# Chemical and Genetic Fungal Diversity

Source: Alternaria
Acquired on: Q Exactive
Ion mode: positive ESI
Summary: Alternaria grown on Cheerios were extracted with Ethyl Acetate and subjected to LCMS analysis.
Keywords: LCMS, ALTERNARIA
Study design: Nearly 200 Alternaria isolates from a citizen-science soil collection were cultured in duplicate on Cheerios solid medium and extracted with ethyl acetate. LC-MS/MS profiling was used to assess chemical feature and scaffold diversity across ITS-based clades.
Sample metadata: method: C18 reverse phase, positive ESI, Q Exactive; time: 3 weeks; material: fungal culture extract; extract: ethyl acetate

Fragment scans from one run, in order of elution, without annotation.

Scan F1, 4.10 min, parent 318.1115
161.0957:5 236.0576:3 254.0690:13 272.0798:100 273.0833:6 276.1779:3 290.0902:28 295.0955:14

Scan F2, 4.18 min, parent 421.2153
58.0652:2 86.0961:4 143.0809:2 184.0753:2 196.1327:9 198.1120:6 206.1170:7 224.1274:27 225.1306:2 283.0748:2 319.1865:2 364.1143:2 375.2114:2 385.1985:3 389.2054:3 403.2089:58 404.2120:10 421.2203:100

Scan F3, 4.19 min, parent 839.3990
313.1627:5 331.1729:8 349.1833:20 375.1398:4 407.1627:4 455.2248:100 456.2277:16

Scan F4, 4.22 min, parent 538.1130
178.0833:46 208.0396:36 209.0473:21 210.0548:4 265.0463:4 293.0410:6 310.0436:29 311.0513:37 425.0163:6 478.0910:4 494.1231:5 496.1021:100 497.1051:14 538.1119:13

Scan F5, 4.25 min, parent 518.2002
198.1119:24 217.0852:5 235.0956:3 243.0643:100 244.0678:7 261.0749:12 303.0852:7

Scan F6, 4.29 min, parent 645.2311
336.0027:17 345.0155:7 350.0542:3 374.0547:5 392.0649:100 393.0678:10 448.1274:83 449.1298:11

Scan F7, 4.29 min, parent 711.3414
343.1614:100 344.1646:11 359.1450:30 360.1480:3 391.1709:31 392.1725:3

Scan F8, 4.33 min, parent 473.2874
69.0698:47 71.0490:57 74.0962:56 81.0697:54 83.0854:37 85.0645:32 86.0962:67 93.0696:52 95.0853:83 97.0646:100 99.0801:46 107.0853:52 109.0645:47 109.1009:83 111.0801:61 119.0852:38 121.1008:80 123.0800:33 133.1008:33 135.0912:37 137.0959:33 145.1008:38 173.0955:57 272.0804:68 281.1526:54 283.1677:34 289.0705:98 315.0308:48 341.1743:35 343.1890:38 361.2001:46 433.1668:80 437.2275:50 437.2703:44 455.2340:38 455.2788:63

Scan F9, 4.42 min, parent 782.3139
134.0961:7 253.9977:13 270.0415:4 272.0084:11 281.0573:14 293.0572:5 324.0756:24 328.0704:22 336.0030:16 337.0835:38 337.1208:45 338.0804:20 338.1232:5 345.0151:6 363.0631:4 374.0550:4 378.1470:5 380.1379:43 381.0966:9 381.1416:4 385.1194:28 386.1232:4 387.1350:7 392.0650:100 393.0678:11 413.1152:5 419.1731:5 437.1602:5 442.1408:12 448.1275:68 449.1303:9 485.1590:16 498.1652:68 499.1678:11 541.2217:16 585.2100:5

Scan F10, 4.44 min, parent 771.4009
196.0939:15 357.1770:8 401.1927:9 437.2142:100 438.2172:15

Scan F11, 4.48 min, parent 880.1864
336.0028:16 345.0155:6 374.0544:4 392.0651:100 393.0677:12 405.2456:10 419.1734:3 437.2145:5 448.1275:89 449.1305:12 508.0006:7 564.0630:8 582.0758:4 683.0834:14

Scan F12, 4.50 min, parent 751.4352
247.1662:35 387.2129:100 388.2163:14

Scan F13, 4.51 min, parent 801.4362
247.1661:39 248.1695:3 387.2128:100 388.2163:13 401.1931:5 437.2144:100 438.2175:15

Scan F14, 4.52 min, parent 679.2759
179.1061:8 237.0791:27 255.0896:14 319.1530:4 359.1151:40 360.1187:4 377.1257:100 378.1291:10 395.1363:5 400.1416:11 499.1624:4 539.2305:4 679.2753:57

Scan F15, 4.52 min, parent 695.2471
235.0407:14 253.0513:8 267.0307:87 268.0336:8 276.0674:4 311.0713:4 329.0823:17 330.0862:3 339.0667:3 343.0616:4 356.0692:16 357.0762:21 358.0801:3 374.0796:14 375.0873:95 376.0902:15 393.0981:100 394.1013:16 416.1139:13 512.1113:3 514.1270:15 515.1315:9 554.1940:4 555.2004:7 676.2296:5 677.2325:4 695.2471:76

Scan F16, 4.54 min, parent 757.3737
203.1037:5 343.1503:15 401.1934:5 437.2143:100 438.2173:16

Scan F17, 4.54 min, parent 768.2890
165.0878:6 177.0878:7 195.0984:8 207.0984:8 239.1242:6 247.1661:6 307.0126:35 310.0638:11 335.0075:21 336.0059:5 338.0587:5 343.1514:4 356.0693:37 357.0725:6 363.0750:10 374.0802:33 375.0825:6 386.1355:4 387.1525:4 387.2126:15 391.0700:81 392.0682:40 393.0727:5 405.2457:6 409.0815:7 413.1287:4 431.1377:40 432.0963:8 432.1432:5 437.2148:7 438.2177:6 448.1276:21 535.1635:6 553.1748:4 571.1842:100 572.1873:20

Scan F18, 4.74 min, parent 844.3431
207.0977:3 274.0636:5 276.0795:3 288.0800:3 290.0953:4 292.0743:5 308.1062:3 336.0027:13 345.0161:5 374.0555:3 391.0669:4 392.0652:100 393.0684:14 404.1267:4 409.0808:3 414.1113:18 415.2335:4 432.1215:12 439.2304:13 440.2343:3 448.1277:98 449.1306:19 450.1323:9 611.2157:6 629.2253:25 630.2283:5

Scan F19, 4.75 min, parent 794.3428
188.1555:3 212.0442:12 228.0588:4 230.0745:13 258.0693:18 307.0126:13 335.0071:8 335.1163:7 336.0027:14 345.0157:5 363.0740:3 370.1208:10 374.0569:4 374.1033:20 375.1065:3 379.1380:15 388.1188:5 391.0698:28 392.0659:100 393.0685:14 399.1882:8 400.1326:5 409.0803:3 419.1675:4 432.0942:5 437.2147:33 438.2182:9 439.1803:5 439.2300:86 448.1276:77 449.1300:13 457.1893:8 514.1512:4 579.2256:3 597.2367:52 598.2393:14

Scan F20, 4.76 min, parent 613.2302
108.0930:7 121.1007:7 134.1086:12 204.1503:11 228.0587:20 230.0743:14 270.0410:7 272.0484:19 274.0641:55 275.0680:7 276.0797:64 277.0845:9 284.0482:7 288.0502:7 288.0802:6 290.0588:15 292.0744:10 294.0902:41 302.0589:10 307.0126:66 308.0693:13 317.1065:8 335.0074:36 352.1112:17 363.0746:15 370.1211:14 380.1090:11 391.0698:74 392.0763:31 398.1160:44 416.1265:100 417.1299:16 455.1738:12 473.1841:77 474.1872:13 613.2302:47

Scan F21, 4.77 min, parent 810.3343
134.1086:5 204.1503:8 228.0586:5 230.0742:6 272.0482:8 274.0641:27 276.0797:38 277.0839:5 288.0800:4 290.0588:9 292.0735:5 294.0903:29 302.0588:4 307.0126:31 308.0694:8 317.1064:6 335.0075:17 336.0057:5 352.1111:11 363.0746:8 370.1214:10 380.1077:8 391.0699:55 392.0698:34 398.1159:32 399.1192:6 409.0800:5 416.1266:80 417.1298:13 432.0951:5 448.1274:15 455.1732:9 473.1842:67 474.1877:11 613.2305:100 614.2330:21

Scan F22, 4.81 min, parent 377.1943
81.0697:20 87.0438:63 95.0489:20 95.0853:36 107.0852:24 115.0387:30 119.0852:59 121.1008:18 133.1008:28 145.1008:90 147.1164:25 157.1006:23 159.1163:36 173.0960:18 173.1320:100 183.1164:18 187.1477:21 199.1475:19 201.1268:53 203.1425:19 215.1423:19 217.1218:26 219.1370:36 221.1521:25 245.1162:24 267.1359:21 267.1721:18 281.1530:19 285.1824:24 295.1682:55 313.1787:70 323.1633:46 331.1893:32 341.1736:67 342.0419:37 359.1833:43

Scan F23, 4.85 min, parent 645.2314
336.0028:16 345.0154:6 374.0549:4 392.0650:94 393.0679:10 448.1275:100 449.1306:12

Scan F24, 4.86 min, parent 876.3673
336.0027:14 345.0154:5 374.0547:4 392.0650:100 393.0678:10 448.1274:96 449.1304:12

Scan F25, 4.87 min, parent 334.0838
119.0852:5 133.1008:4 158.9735:10 161.0956:8 175.1477:6 176.9841:5 179.1061:4 252.0303:7 257.0801:19 270.0415:65 271.0443:5 288.0520:65 289.0510:7 293.0573:100 293.9925:5 294.0599:8 311.0678:20 317.1376:9 334.0833:30

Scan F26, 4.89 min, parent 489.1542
278.9814:4 334.9947:3 336.0027:21 345.0153:10 350.0543:4 374.0545:6 391.0569:4 392.0648:100 393.0677:11 448.1272:72 449.1303:10

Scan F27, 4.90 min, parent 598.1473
243.0644:10 271.0594:4 275.0546:3 505.1049:100 506.1078:15 523.1156:86 524.1185:13

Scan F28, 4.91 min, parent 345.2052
81.0697:13 93.0696:10 95.0489:28 95.0852:15 97.0645:11 105.0696:17 107.0852:20 109.1009:18 119.0852:16 121.1008:19 123.0436:36 131.0852:11 133.1008:12 141.0542:26 145.1008:56 147.1164:45 157.1008:14 159.1163:38 173.1319:10 185.1320:12 187.1476:43 197.1321:10 199.1474:8 201.1632:30 203.1423:10 205.1583:9 223.9997:17 225.1269:9 243.1373:9 281.1888:11 287.1631:18 291.1732:12 299.1994:10 309.1838:26 327.1944:51 345.2007:100

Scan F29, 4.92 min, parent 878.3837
336.0028:13 345.0154:5 374.0544:4 392.0649:100 393.0678:13 448.1274:98 449.1305:15 453.2455:9 681.2782:9

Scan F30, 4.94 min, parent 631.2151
273.0755:7 274.0630:3 278.9811:3 334.9958:4 336.0034:15 345.0157:9 351.1469:3 360.0388:5 378.0497:94 379.0518:9 391.0677:3 392.0654:61 393.0679:7 415.1118:3 416.1253:4 417.1589:5 432.1223:5 433.1216:16 434.1118:100 435.1148:12 435.1674:7 448.1279:49 449.1310:6 613.2348:3

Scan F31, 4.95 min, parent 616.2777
163.0721:3 165.0878:4 177.0878:18 195.0984:7 207.0983:20 239.1243:3 253.1398:4 283.1505:9 419.1743:100 420.1778:10

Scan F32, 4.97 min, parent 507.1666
81.0696:4 85.0647:4 86.0962:8 95.0852:4 186.1121:6 198.1123:3 199.1321:4 239.1787:11 260.0494:12 261.0543:3 273.0751:3 281.2245:5 286.0288:4 287.0336:3 315.0311:33 316.0339:6 333.0416:18 334.0450:6 334.9951:3 336.0029:18 345.0133:7 350.0547:3 358.0368:3 374.0555:6 376.0472:3 391.0570:3 392.0651:100 393.0678:11 448.1276:78 449.1311:11 471.3114:6 489.3236:4

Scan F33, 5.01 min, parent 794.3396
336.0027:16 345.0152:6 374.0550:4 391.0666:4 392.0650:100 393.0678:12 448.1274:95 449.1303:13

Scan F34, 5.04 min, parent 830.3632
159.1163:4 233.1891:4 266.9818:3 323.0434:5 336.0026:13 345.0154:4 374.0547:4 392.0649:96 393.0677:13 448.1274:100 449.1303:17 531.2261:8 615.2459:4

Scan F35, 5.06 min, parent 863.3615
220.0938:5 336.0029:13 345.0154:5 374.0550:4 392.0652:100 393.0681:15 425.1264:4 438.2225:4 448.1278:96 449.1310:18 469.1523:7 576.2267:6 604.2211:8 622.2313:9 666.2559:10

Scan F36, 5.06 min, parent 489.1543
278.9815:3 334.9946:3 336.0029:21 345.0154:10 350.0545:4 374.0548:6 391.0570:3 392.0649:100 393.0678:12 448.1273:74 449.1305:12

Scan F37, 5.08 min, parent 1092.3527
336.0027:18 345.0153:8 350.0544:3 374.0546:5 392.0648:100 393.0677:9 448.1272:92 449.1303:10

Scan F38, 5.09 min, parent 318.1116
134.0961:5 229.0741:4 236.0575:3 254.0689:13 272.0798:100 273.0833:6 275.0695:6 277.0854:6 290.0903:29 295.0956:25 313.1066:3

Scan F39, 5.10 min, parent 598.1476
243.0646:13 245.0463:5 271.0602:7 288.0518:3 307.0127:4 385.1659:6 391.0700:6 400.1895:17 401.1935:5 424.1408:5 449.0428:4 477.1097:5 505.1051:100 506.1075:13 523.1158:81 524.1188:12

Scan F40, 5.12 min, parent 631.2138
278.9814:3 334.9947:4 336.0028:13 336.0404:3 345.0155:10 360.0385:5 378.0495:91 379.0520:10 392.0653:63 393.0681:6 416.1251:5 433.1170:3 434.1118:100 435.1145:12 448.1277:47 449.1308:6
